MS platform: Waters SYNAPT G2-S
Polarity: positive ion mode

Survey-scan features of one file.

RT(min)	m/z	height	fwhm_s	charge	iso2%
13.43	917.433	3.8e3	7	-	-
13.43	163.092	3.0e3	98	-	-
13.43	896.506	2.5e3	7	-	-
13.43	327.231	1.9e3	11	-	-
13.43	355.285	1.9e3	13	1	-
13.43	902.462	1.2e3	7	-	-
13.43	371.259	1.2e3	13	-	-
13.43	188.088	1.2e3	63	-	-
13.43	97.069	1.0e3	88	-	-
13.43	664.562	8.8e2	15	1	-
13.43	568.495	7.7e2	13	-	-
13.43	150.079	5.8e2	23	-	-
13.43	326.217	5.1e2	33	-	-
13.48	97.962	2.3e3	93	-	-
13.48	663.476	1.2e3	65	1	-
13.48	182.957	1.0e3	74	-	-
13.48	164.088	7.1e2	65	-	-
13.48	98.064	5.5e2	106	-	-
13.52	217.116	9.2e2	80	-	-
13.52	189.108	9.2e2	86	-	-
13.52	823.347	5.7e2	103	-	-
13.52	524.465	5.6e2	11	-	-
13.55	419.379	1.3e3	8	-	-
13.55	206.136	8.3e2	57	-	-
13.55	442.308	7.4e2	78	-	-
13.55	593.365	7.2e2	13	-	-
13.55	147.060	7.0e2	54	-	-
13.55	236.165	6.8e2	56	-	-
13.55	717.532	5.2e2	27	1	-
13.58	256.262	2.1e3	8	-	-
13.58	537.501	6.4e2	88	-	-
13.58	397.334	5.3e2	9	-	-
13.62	192.120	2.0e3	106	-	-
13.62	250.177	6.1e2	72	-	-
13.62	721.518	5.5e2	19	-	-
13.62	183.108	5.4e2	94	-	-
13.65	840.674	2.1e3	15	1	-
13.65	95.053	8.0e2	95	-	-
13.65	494.579	7.8e2	11	-	-
13.65	675.538	7.0e2	34	-	-
13.65	152.096	6.8e2	34	-	-
13.65	83.053	6.3e2	31	-	-
13.71	270.278	1.1e4	13	1	-
13.71	457.281	2.2e3	46	-	-
13.71	664.477	7.2e2	29	-	-
13.71	162.097	7.0e2	76	-	-
13.71	706.530	6.5e2	11	-	-
13.71	419.322	5.8e2	71	-	-
13.71	214.249	5.2e2	75	-	-
13.74	282.279	1.7e3	9	-	-
13.74	191.124	8.7e2	72	-	-
13.74	125.101	8.3e2	23	-	-
13.74	200.089	7.7e2	17	-	-
13.74	788.636	7.4e2	11	-	-
13.74	313.274	6.3e2	38	-	-
13.74	677.458	6.1e2	15	-	-
13.74	762.600	5.2e2	29	-	-
13.77	640.607	3.0e3	10	1	-
13.77	175.092	2.3e3	93	-	-
13.77	536.180	9.6e2	34	1	-
13.77	442.313	5.6e2	28	-	-
13.81	550.643	6.7e3	17	1	8
13.81	149.076	3.0e3	108	-	-
13.81	138.096	2.5e3	112	-	-
13.81	150.097	1.9e3	103	-	-
13.81	190.104	1.9e3	88	-	-
13.81	133.057	1.5e3	82	-	-
13.81	140.112	1.0e3	63	-	-
13.81	123.085	1.0e3	62	-	-
13.81	193.140	6.5e2	88	-	-
13.81	841.681	6.2e2	11	-	-
13.84	136.080	2.8e3	88	-	-
13.84	126.096	2.7e3	105	-	-
13.84	174.085	1.9e3	67	-	-
13.84	610.594	1.8e3	11	1	-
13.84	148.081	1.4e3	99	-	-
13.84	551.519	7.5e2	86	1	-
13.84	658.496	6.9e2	38	-	-
13.84	125.084	6.6e2	79	-	-
13.84	193.104	6.2e2	58	-	-
13.87	165.108	2.3e3	96	-	-
13.87	181.104	1.2e3	88	-	-
13.87	120.049	7.5e2	54	-	-
13.87	720.549	6.7e2	11	-	-
13.87	284.236	6.7e2	119	-	-
13.87	656.563	6.1e2	50	-	-
13.87	818.392	6.0e2	91	-	-
13.87	152.076	5.3e2	69	-	-
13.93	413.273	5.4e3	13	1	-
13.93	153.107	4.2e3	104	-	-
13.93	429.247	3.7e3	11	1	-
13.93	134.065	1.5e3	91	-	-
13.93	149.017	1.3e3	11	-	-
13.93	218.136	6.2e2	11	-	-
13.93	81.037	5.7e2	89	-	-
13.96	393.303	6.9e3	11	1	-
13.96	122.064	3.0e3	108	-	-
13.96	409.277	2.9e3	9	-	-
13.96	167.087	8.5e2	31	-	-
13.96	135.072	5.9e2	67	-	-
